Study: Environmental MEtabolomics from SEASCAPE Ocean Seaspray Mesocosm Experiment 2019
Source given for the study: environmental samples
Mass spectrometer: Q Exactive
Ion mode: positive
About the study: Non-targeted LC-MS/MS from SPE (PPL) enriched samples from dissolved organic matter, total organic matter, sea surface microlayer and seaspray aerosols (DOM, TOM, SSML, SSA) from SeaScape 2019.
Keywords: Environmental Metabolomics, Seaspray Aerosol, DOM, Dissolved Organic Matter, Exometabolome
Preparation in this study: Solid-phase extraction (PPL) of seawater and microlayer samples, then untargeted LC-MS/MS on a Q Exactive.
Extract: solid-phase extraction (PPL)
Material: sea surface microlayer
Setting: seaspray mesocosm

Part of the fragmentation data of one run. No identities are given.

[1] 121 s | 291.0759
mz	height [%]
81.069	5
97.005	100
99.080	11
165.067	3
174.991	3
177.068	8
195.078	39
247.107	3
273.050	3
273.122	6

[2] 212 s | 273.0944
mz	height [%]
75.024	2
129.052	7
144.145	2
185.091	3
209.984	2
227.115	3
245.128	8
255.113	7
255.989	3
273.092	100

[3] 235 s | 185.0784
mz	height [%]
90.937	2
92.117	2
119.042	2
125.059	3
129.069	4
142.078	4
157.064	4
157.101	6
167.070	2
185.078	100

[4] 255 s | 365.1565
mz	height [%]
233.068	6
251.080	6
277.095	9
287.064	7
301.080	5
321.122	11
329.076	8
347.119	8
347.166	47
365.157	100

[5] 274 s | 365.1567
mz	height [%]
227.105	5
307.163	7
321.124	5
329.076	36
329.111	5
333.185	7
347.087	6
347.120	12
347.165	70
365.161	100

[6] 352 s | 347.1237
mz	height [%]
166.050	34
226.086	50
241.097	51
268.097	40
269.092	39
283.107	29
287.102	100
301.118	76
319.128	41
347.121	82

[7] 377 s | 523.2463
mz	height [%]
80.069	1
328.304	1
419.220	2
436.217	4
437.235	38
462.229	9
479.221	4
480.237	31
506.217	11
523.245	100

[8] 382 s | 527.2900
mz	height [%]
526.290	18
527.293	100

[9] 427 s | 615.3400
mz	height [%]
472.247	1
615.346	100

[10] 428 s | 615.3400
mz	height [%]
76.941	1
615.346	100

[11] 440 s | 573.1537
mz	height [%]
81.070	5
97.005	4
111.020	22
177.067	100
191.083	13
203.024	7
255.054	13
273.065	3
287.081	3
301.096	10

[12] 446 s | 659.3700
mz	height [%]
94.879	1
96.028	1
157.124	1
221.874	1
238.861	1
392.203	1
396.412	1
428.933	1
659.372	100

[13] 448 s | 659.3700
mz	height [%]
75.886	1
123.972	1
338.079	1
445.164	1
659.372	100

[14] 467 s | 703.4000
mz	height [%]
702.395	100
703.397	71

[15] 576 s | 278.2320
mz	height [%]
56.062	42
60.943	38
65.007	47
114.126	40
168.870	38
174.854	63
233.132	96
260.131	48
260.163	100
274.794	44

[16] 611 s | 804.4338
mz	height [%]
86.096	41
202.107	66
212.138	9
230.102	100
230.137	10
240.134	18
287.123	44
346.160	22
356.145	78
374.155	20

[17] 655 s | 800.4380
mz	height [%]
86.096	25
198.112	65
212.138	5
226.107	73
240.132	8
283.128	55
342.166	32
352.150	100
370.162	17
437.239	8

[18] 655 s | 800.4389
mz	height [%]
86.096	20
198.112	69
212.138	9
226.107	68
240.133	7
283.128	48
324.152	8
342.166	31
352.150	100
370.163	18

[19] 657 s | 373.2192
mz	height [%]
173.095	8
174.098	4
175.097	4
217.104	48
301.160	16
313.283	5
341.191	10
355.186	5
356.012	8
373.221	100

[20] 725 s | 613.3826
mz	height [%]
124.086	6
274.253	7
299.248	5
316.274	6
362.144	5
404.169	5
445.400	34
446.386	11
463.411	100
613.385	19

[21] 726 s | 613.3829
mz	height [%]
124.086	7
236.068	6
274.251	9
316.275	6
362.148	6
404.167	5
445.400	35
446.383	13
463.411	100
613.386	20

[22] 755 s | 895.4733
mz	height [%]
393.209	36
453.268	41
506.293	39
566.355	30
593.323	30
621.324	27
639.332	86
692.394	39
738.398	100
851.487	60

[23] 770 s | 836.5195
mz	height [%]
89.059	11
121.100	4
133.084	6
139.110	7
211.131	5
229.143	100
255.157	8
273.169	13
374.958	4
620.375	4

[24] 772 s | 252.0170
mz	height [%]
55.079	6
119.022	9
137.024	6
173.851	6
220.022	8
229.001	100
230.979	7
230.998	18
247.011	40
249.011	9

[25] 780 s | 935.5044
mz	height [%]
364.147	40
453.267	54
477.231	58
566.350	45
590.316	39
723.352	75
776.412	35
822.418	100
823.422	43
935.503	71

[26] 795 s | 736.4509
mz	height [%]
141.102	13
274.252	7
316.274	13
446.384	22
447.385	2
586.479	100
587.482	11
656.483	5
682.468	3
736.450	4

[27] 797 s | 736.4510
mz	height [%]
141.102	13
274.252	8
316.274	12
446.384	22
447.387	5
586.479	100
587.482	33
656.483	5
682.465	3
736.451	5

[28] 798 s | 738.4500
mz	height [%]
141.102	12
274.250	5
316.275	11
446.383	21
448.387	4
586.479	100
587.477	9
588.485	20
656.480	6
738.447	5

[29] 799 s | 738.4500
mz	height [%]
141.102	13
152.020	4
274.252	7
294.853	4
316.273	11
446.384	18
586.479	100
588.485	22
656.480	6
738.451	6

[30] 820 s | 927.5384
mz	height [%]
86.095	18
173.127	11
198.112	35
226.107	44
283.128	37
342.163	24
352.150	100
370.160	26
437.240	10
681.450	7

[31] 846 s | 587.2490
mz	height [%]
196.018	2
439.216	3
455.210	4
470.232	6
481.256	10
499.268	10
507.237	23
513.247	8
525.248	14
543.260	100

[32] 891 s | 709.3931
mz	height [%]
98.059	8
124.075	13
142.086	100
189.163	25
221.127	12
235.144	56
236.138	35
411.300	92
499.191	11
517.204	11

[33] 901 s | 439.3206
mz	height [%]
81.069	10
107.085	12
121.101	8
123.116	12
133.100	11
252.068	8
294.888	8
369.240	14
421.307	20
439.321	100

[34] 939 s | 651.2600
mz	height [%]
309.091	2
336.120	69
337.124	100
338.126	65

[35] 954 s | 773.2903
mz	height [%]
95.049	12
146.072	11
147.080	7
159.080	7
160.174	4
197.096	10
267.137	100
267.159	4
483.812	6
589.314	8

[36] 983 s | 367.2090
mz	height [%]
51.950	3
65.059	2
80.088	3
168.014	3
196.969	3
285.133	3
291.840	3
320.167	3
356.351	3
367.210	100

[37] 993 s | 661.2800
mz	height [%]
487.225	33
501.240	37
502.246	29
513.236	20
529.270	29
539.256	42
557.265	31
573.260	27
574.268	100
601.256	49

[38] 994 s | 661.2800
mz	height [%]
487.222	41
501.240	38
502.244	36
513.238	26
529.270	42
539.254	39
557.264	40
573.266	34
574.267	100
601.255	67

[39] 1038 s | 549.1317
mz	height [%]
80.947	2
123.080	100
149.096	3
165.091	3
183.102	8
198.160	2
239.125	32
384.345	3
387.174	2
421.219	20

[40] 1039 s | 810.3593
mz	height [%]
112.988	7
135.079	11
161.095	9
173.096	42
234.112	100
290.137	11
304.991	5
483.207	8
533.588	5
768.540	5

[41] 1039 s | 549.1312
mz	height [%]
107.085	3
123.080	100
137.096	2
149.095	3
155.106	3
165.090	3
183.101	9
239.125	25
275.115	2
421.219	15

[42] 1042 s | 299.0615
mz	height [%]
118.067	47
140.958	45
152.842	41
154.923	43
155.831	45
171.116	49
239.180	45
253.194	51
283.048	73
285.026	100

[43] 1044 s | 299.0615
mz	height [%]
81.107	16
140.154	18
156.186	19
187.805	17
197.095	20
239.145	17
285.028	100
292.862	17

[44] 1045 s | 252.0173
mz	height [%]
82.111	13
96.077	14
117.095	14
117.119	14
128.058	11
130.928	14
229.001	100
230.998	26
247.010	46

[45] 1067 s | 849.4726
mz	height [%]
361.170	19
380.192	36
398.205	32
432.246	100
511.287	29
579.311	23
616.302	18
634.309	14
718.383	30
736.379	23

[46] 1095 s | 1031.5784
mz	height [%]
304.200	28
333.141	47
380.196	27
404.215	51
405.223	31
443.261	60
511.289	51
543.278	100
590.331	33
614.351	79

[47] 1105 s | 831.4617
mz	height [%]
343.162	14
352.200	8
380.195	25
398.204	25
414.236	100
511.289	18
561.304	25
607.310	12
700.369	13
718.373	19

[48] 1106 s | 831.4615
mz	height [%]
342.175	14
343.164	12
380.193	28
398.205	26
414.236	100
511.285	23
561.300	27
644.374	13
700.363	14
718.372	21

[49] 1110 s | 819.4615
mz	height [%]
366.180	21
380.193	22
384.189	25
398.205	28
402.236	100
416.251	67
549.305	28
563.323	22
688.366	33
706.379	38

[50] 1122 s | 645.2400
mz	height [%]
471.192	32
485.211	56
486.218	33
513.238	60
523.222	39
541.234	42
557.229	39
558.237	100
567.213	31
585.222	32

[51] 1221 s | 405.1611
mz	height [%]
91.054	42
167.085	100
219.116	4
222.102	4
237.125	5
263.141	5
265.121	7
283.133	25
313.121	7
369.184	4

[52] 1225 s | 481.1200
mz	height [%]
154.128	7
170.962	12
192.093	17
210.957	100
246.994	16
265.122	18
273.009	7
282.105	9
365.038	6
421.100	6

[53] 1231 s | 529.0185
mz	height [%]
91.054	15
165.069	22
166.077	100
168.964	71
170.962	61
244.996	46
246.993	45
283.133	26
311.106	18
367.168	15

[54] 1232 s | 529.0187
mz	height [%]
91.054	12
165.070	16
166.077	100
168.964	62
170.962	56
244.996	40
246.994	45
283.133	20
311.107	15
367.168	13

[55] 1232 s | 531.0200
mz	height [%]
91.054	13
165.069	21
166.077	72
170.962	100
222.103	8
246.994	63
283.132	20
311.106	12
367.170	11
393.030	9

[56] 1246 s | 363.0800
mz	height [%]
94.981	1
122.013	1
182.839	1
221.132	2
236.154	1
239.061	1
345.065	1
348.055	4
353.210	1
363.077	100

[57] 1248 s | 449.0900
mz	height [%]
163.075	16
170.963	18
225.055	17
235.076	15
263.143	20
276.115	33
365.000	14
416.061	15
434.069	44
449.094	100

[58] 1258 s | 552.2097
mz	height [%]
130.077	10
196.997	22
209.059	12
209.132	11
218.979	10
220.124	14
236.991	100
237.127	20
265.122	96
297.149	10

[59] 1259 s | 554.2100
mz	height [%]
130.078	9
198.994	19
209.059	9
209.132	8
220.124	17
237.127	16
238.988	100
265.122	100
297.148	12
477.124	8

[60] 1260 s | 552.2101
mz	height [%]
130.077	8
196.996	21
218.980	10
220.124	16
236.991	100
237.127	11
265.122	62
273.028	8
299.040	7
447.133	7

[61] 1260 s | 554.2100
mz	height [%]
130.078	10
198.994	25
220.125	19
220.978	12
237.127	9
238.989	100
265.122	54
275.025	12
301.041	7
477.125	8

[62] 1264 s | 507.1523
mz	height [%]
130.077	18
196.996	33
220.123	23
236.991	100
237.125	12
265.122	37
273.026	13
312.150	15
363.407	10
447.127	11

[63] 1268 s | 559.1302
mz	height [%]
165.068	10
179.086	21
193.101	18
194.109	56
198.994	100
275.025	39
283.134	17
338.126	11
339.139	14
421.058	10

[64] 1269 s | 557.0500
mz	height [%]
165.070	19
179.085	26
193.101	31
194.109	100
196.996	100
198.994	96
273.027	41
275.025	42
283.132	34
339.137	28

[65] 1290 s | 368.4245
mz	height [%]
368.107	10
368.424	100

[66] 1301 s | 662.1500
mz	height [%]
130.077	19
149.095	9
158.072	9
198.994	31
220.977	16
238.988	100
316.998	7
328.063	25
373.062	53
381.807	6

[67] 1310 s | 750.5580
mz	height [%]
71.085	10
98.037	4
114.857	4
327.077	84
453.218	100
476.353	4
521.650	4
579.358	47
608.064	4
705.502	8

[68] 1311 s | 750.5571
mz	height [%]
71.085	15
85.100	7
89.059	9
175.799	6
239.931	5
327.077	92
453.219	100
474.743	5
579.359	43
705.493	15

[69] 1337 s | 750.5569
mz	height [%]
71.085	8
85.100	8
110.151	3
149.990	3
176.882	3
327.077	94
437.715	5
453.218	100
579.357	41
705.498	9

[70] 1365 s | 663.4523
mz	height [%]
307.109	2
327.078	5
363.170	2
383.140	27
384.144	3
439.203	79
440.206	9
495.265	100
496.269	14
551.328	6

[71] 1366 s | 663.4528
mz	height [%]
113.135	2
141.970	2
307.110	3
327.079	4
383.141	29
439.203	73
440.207	5
495.265	100
496.268	6
551.328	7

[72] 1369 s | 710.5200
mz	height [%]
383.139	6
384.144	6
439.203	12
440.207	36
441.209	29
495.265	23
496.269	90
497.272	100
552.331	18
553.334	31

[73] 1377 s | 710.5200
mz	height [%]
384.144	9
439.201	11
440.206	33
441.209	27
495.264	18
496.268	76
497.271	100
552.327	16
553.334	22
609.399	4

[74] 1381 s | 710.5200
mz	height [%]
439.197	10
440.206	34
441.210	26
495.262	22
496.268	79
497.273	100
535.295	16
552.327	14
553.334	24
591.360	9

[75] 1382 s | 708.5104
mz	height [%]
327.077	5
328.081	8
329.085	4
383.140	7
439.202	37
454.221	3
455.224	3
495.265	100
551.328	23
581.363	1

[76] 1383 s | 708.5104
mz	height [%]
327.077	4
328.081	6
329.084	4
383.141	6
439.203	37
454.224	2
455.225	2
495.265	100
551.328	23
607.383	1

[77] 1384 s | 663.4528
mz	height [%]
214.071	2
327.076	4
363.173	2
383.140	27
439.203	78
455.179	1
478.446	1
495.265	100
551.328	6
600.741	1

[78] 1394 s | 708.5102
mz	height [%]
327.076	6
328.081	13
329.083	12
383.140	9
439.202	34
454.223	4
455.225	4
456.225	5
495.265	100
551.328	23

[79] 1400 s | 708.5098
mz	height [%]
327.077	9
328.081	20
329.083	17
330.087	7
439.205	30
454.223	7
455.223	10
456.225	7
495.265	100
551.328	23

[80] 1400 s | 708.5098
mz	height [%]
71.085	6
278.827	5
327.077	13
328.081	21
329.082	18
330.083	8
439.202	45
454.220	8
495.265	100
551.328	30

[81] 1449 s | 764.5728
mz	height [%]
71.085	10
257.277	6
327.078	100
335.853	6
453.217	66
467.234	40
535.117	6
579.350	17
593.373	27
719.513	11

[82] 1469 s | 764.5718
mz	height [%]
71.085	11
85.100	10
327.077	100
453.219	75
467.233	38
535.076	5
579.361	23
593.374	35
653.633	7
719.509	11
